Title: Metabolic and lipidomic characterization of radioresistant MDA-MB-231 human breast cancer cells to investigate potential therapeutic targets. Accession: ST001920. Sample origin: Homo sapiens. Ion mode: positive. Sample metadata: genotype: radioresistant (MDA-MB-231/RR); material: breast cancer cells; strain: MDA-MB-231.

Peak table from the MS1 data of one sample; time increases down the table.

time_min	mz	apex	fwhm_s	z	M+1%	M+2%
0.77	985.3	2.5e4	8	-	-	-
0.77	607.6	1.8e4	10	-	-	-
0.77	833.0	1.8e4	4	-	-	-
0.77	1043.1	1.6e4	2	-	-	-
0.77	782.6	2.8e4	1	-	-	-
0.77	733.3	2.4e4	2	-	-	-
0.77	850.1	2.1e4	2	-	-	-
0.77	564.2	1.7e4	1	-	-	-
0.78	595.2	3.1e4	3	-	-	-
0.78	578.1	2.6e4	10	-	-	-
0.78	831.6	2.1e4	1	-	-	-
0.78	625.2	2.1e4	7	-	-	-
0.78	706.5	2.0e4	5	-	-	-
0.78	747.0	1.8e4	5	-	-	-
0.78	692.8	1.8e4	3	-	-	-
0.78	1070.8	1.7e4	2	-	-	-
0.78	577.0	1.7e4	1	-	-	-
0.78	1037.7	1.9e4	3	-	-	-
0.78	807.5	1.7e4	1	-	-	-
0.78	818.3	2.6e4	1	-	-	-
0.78	834.2	2.1e4	7	-	-	-
0.78	686.2	1.6e4	2	-	-	-
0.78	578.3	2.7e4	7	-	-	-
0.78	790.6	2.4e4	5	1	54	-
0.78	585.0	2.3e4	2	-	-	-
0.78	613.0	2.1e4	3	-	-	-
0.78	522.3	2.0e4	13	-	-	-
0.78	794.4	1.9e4	7	-	-	-
0.78	590.8	1.7e4	15	-	-	-
0.78	533.2	1.7e4	7	-	-	-
0.78	896.9	2.4e4	4	-	-	-
0.78	606.3	2.2e4	3	-	-	-
0.78	795.6	2.2e4	9	1	61	-
0.78	626.3	2.0e4	2	-	-	-
0.78	910.4	2.0e4	1	-	-	-
0.78	750.2	1.8e4	3	-	-	-
0.78	985.6	1.8e4	2	-	-	-
0.79	834.7	2.4e4	6	-	-	-
0.79	792.2	2.1e4	13	1	64	-
0.79	752.4	1.9e4	8	-	-	-
0.79	625.4	1.8e4	2	-	-	-
0.79	814.6	1.7e4	2	-	-	-
0.79	799.3	2.8e4	5	-	-	-
0.79	1021.3	2.4e4	1	-	-	-
0.79	718.4	2.1e4	12	1	62	-
0.79	584.5	1.9e4	2	-	-	-
0.79	781.2	1.7e4	4	-	-	-
0.79	1026.7	1.7e4	4	-	-	-
0.79	537.2	1.6e4	3	-	-	-
0.79	778.4	1.6e4	8	-	-	-
0.79	820.3	2.9e4	4	1	79	-
0.79	816.7	2.7e4	12	-	-	-
0.79	895.4	2.2e4	2	1	81	-
0.79	564.2	2.1e4	9	-	-	-
0.79	704.1	1.7e4	2	1	70	-
0.79	613.1	1.9e4	5	-	-	-
0.79	773.7	1.7e4	3	-	-	-
0.79	748.7	2.1e4	5	-	-	-
0.79	641.2	1.8e4	9	-	-	-
0.80	895.9	2.4e4	1	1	57	-
0.80	748.4	2.2e4	10	-	-	-
0.80	811.4	2.1e4	7	-	-	-
0.80	616.2	1.8e4	1	-	-	-
0.80	508.9	1.8e4	1	-	-	-
0.80	578.4	3.2e4	10	-	-	-
0.80	1036.2	3.0e4	1	-	-	-
0.80	759.5	3.0e4	7	-	-	-
0.80	808.7	2.1e4	3	-	-	-
0.80	797.9	2.0e4	1	-	-	-
0.80	504.6	1.9e4	3	-	-	-
0.80	772.5	1.8e4	11	-	-	-
0.80	1040.6	1.7e4	3	-	-	-
0.80	480.7	1.7e4	2	-	-	-
0.80	815.3	2.6e4	7	-	-	-
0.80	810.5	2.3e4	10	-	-	-
0.80	744.5	2.3e4	4	-	-	-
0.80	703.5	2.2e4	5	-	-	-
0.80	762.8	2.1e4	2	-	-	-
0.80	832.0	2.0e4	16	-	-	-
0.80	532.6	2.0e4	1	-	-	-
0.80	641.6	1.9e4	13	-	-	-
0.80	576.1	1.9e4	12	-	-	-
0.80	1033.3	1.8e4	1	-	-	-
0.80	769.6	1.7e4	4	-	-	-
0.80	592.9	3.1e4	9	-	-	-
0.80	1034.8	2.8e4	6	-	-	-
0.80	831.2	2.2e4	2	-	-	-
0.80	624.8	2.0e4	3	-	-	-
0.80	836.0	2.0e4	7	-	-	-
0.80	825.0	1.9e4	2	-	-	-
0.80	733.2	2.1e4	3	-	-	-
0.80	622.9	1.8e4	12	-	-	-
0.81	762.4	3.0e4	13	-	-	-
0.81	734.8	2.9e4	2	-	-	-
0.81	895.1	2.6e4	5	-	-	-
0.81	627.0	2.0e4	17	-	-	-
0.81	780.4	1.9e4	10	-	-	-
0.81	1025.3	1.9e4	2	-	-	-
0.81	744.7	1.8e4	2	-	-	-
0.81	721.6	1.7e4	1	-	-	-
0.81	897.4	1.7e4	2	-	-	-
0.81	668.1	1.7e4	1	-	-	-
0.81	782.5	3.1e4	5	-	-	-
0.81	784.7	3.0e4	3	-	-	-
0.81	895.6	3.0e4	9	-	-	-
0.81	759.1	2.7e4	3	-	-	-
0.81	782.6	2.6e4	2	-	-	-
0.81	1009.9	2.4e4	3	-	-	-
0.81	790.1	2.4e4	22	-	-	-
0.81	776.6	1.9e4	9	-	-	-
0.81	642.9	1.7e4	2	-	-	-
0.81	1032.9	2.0e4	6	-	-	-
0.81	1156.0	1.9e4	2	-	-	-
0.81	622.5	1.9e4	5	-	-	-
0.81	703.3	1.8e4	9	-	-	-
0.81	594.5	3.0e4	4	-	-	-
0.81	814.6	2.3e4	9	-	-	-
0.81	832.5	2.2e4	9	-	-	-
0.81	833.9	2.1e4	10	-	-	-
0.81	747.4	2.1e4	10	-	-	-
0.81	504.6	1.9e4	3	-	-	-
0.81	607.9	1.8e4	10	-	-	-
0.81	828.6	1.8e4	3	-	-	-
0.81	830.7	1.7e4	7	-	-	-
0.81	819.9	3.2e4	15	-	-	-
0.81	1037.0	2.2e4	4	-	-	-
0.81	812.5	2.0e4	10	-	-	-
0.81	531.8	1.8e4	2	-	-	-
0.81	1053.9	1.8e4	4	-	-	-
0.82	772.6	2.1e4	2	-	-	-
0.82	1034.5	2.1e4	10	-	-	-
0.82	754.4	1.8e4	6	-	-	-
0.82	768.4	2.8e4	6	-	-	-
0.82	615.0	2.1e4	7	-	-	-
0.82	792.5	1.9e4	9	-	-	-
0.82	1155.8	1.8e4	3	-	-	-
0.82	576.1	1.8e4	3	-	-	-
0.82	895.3	2.1e4	2	-	-	-
0.82	624.9	2.1e4	5	-	-	-
0.82	790.7	2.0e4	5	1	76	-
0.82	812.4	2.0e4	6	-	-	-
0.82	595.8	2.0e4	1	-	-	-
0.82	835.5	1.9e4	5	-	-	-
0.82	508.6	3.0e4	3	-	-	-
0.82	585.1	2.4e4	7	-	-	-
0.82	562.6	2.3e4	2	-	-	-
0.82	616.3	2.3e4	1	1	61	-
0.82	823.3	2.1e4	7	-	-	-
0.82	1168.2	2.1e4	5	-	-	-
0.83	833.1	3.0e4	4	-	-	-
0.83	798.6	2.4e4	2	-	-	-
0.83	809.4	2.2e4	10	-	-	-
0.83	774.2	2.1e4	4	-	-	-
0.83	612.6	2.0e4	10	-	-	-
0.83	824.6	1.9e4	12	-	-	-
0.83	719.4	1.7e4	4	-	-	-
0.83	680.2	1.6e4	1	-	-	-
0.83	611.2	3.2e4	4	-	-	-
0.83	684.0	2.2e4	1	-	-	-
0.83	640.7	1.7e4	8	-	-	-
0.83	750.3	1.7e4	6	-	-	-
0.83	806.7	1.7e4	3	-	-	-
0.83	1025.7	1.6e4	2	-	-	-
0.83	835.0	2.4e4	3	-	-	-
0.83	706.5	2.3e4	6	-	-	-
0.83	985.3	2.3e4	8	-	-	-
0.83	799.1	2.2e4	15	-	-	-
0.83	798.3	2.0e4	3	-	-	-
0.83	816.3	2.8e4	6	-	-	-
0.83	613.1	2.3e4	5	-	-	-
0.83	586.1	2.2e4	7	-	-	-
0.83	806.4	2.1e4	7	-	-	-
0.83	763.1	2.0e4	4	-	-	-
0.83	1169.4	1.8e4	6	-	-	-
0.83	986.3	2.7e4	9	-	-	-
0.83	721.4	2.5e4	10	1	55	-
0.83	944.2	1.9e4	3	-	-	-
0.84	1013.8	2.9e4	2	-	-	-
0.84	1035.1	2.5e4	9	-	-	-
0.84	612.4	2.1e4	1	-	-	-
0.84	833.7	2.1e4	6	-	-	-
0.84	730.6	2.0e4	6	-	-	-
0.84	732.0	1.9e4	1	-	-	-
0.84	590.9	1.8e4	4	-	-	-
0.84	812.8	1.7e4	3	-	-	-
0.84	563.3	3.0e4	5	1	56	-
0.84	610.1	2.5e4	3	-	-	-
0.84	832.3	2.3e4	8	-	-	-
0.84	822.1	2.2e4	11	-	-	-
0.84	669.6	1.9e4	1	-	-	-
0.84	840.4	1.7e4	1	-	-	-
0.84	831.1	1.7e4	8	-	-	-
0.84	626.3	2.1e4	13	-	-	-
0.84	577.2	1.7e4	5	-	-	-
0.84	782.5	2.8e4	6	-	-	-
0.84	685.0	2.3e4	2	-	-	-
0.84	811.5	1.9e4	9	-	-	-
0.84	641.8	1.9e4	5	-	-	-
0.84	630.9	1.9e4	6	-	-	-
0.84	793.0	1.8e4	2	-	-	-
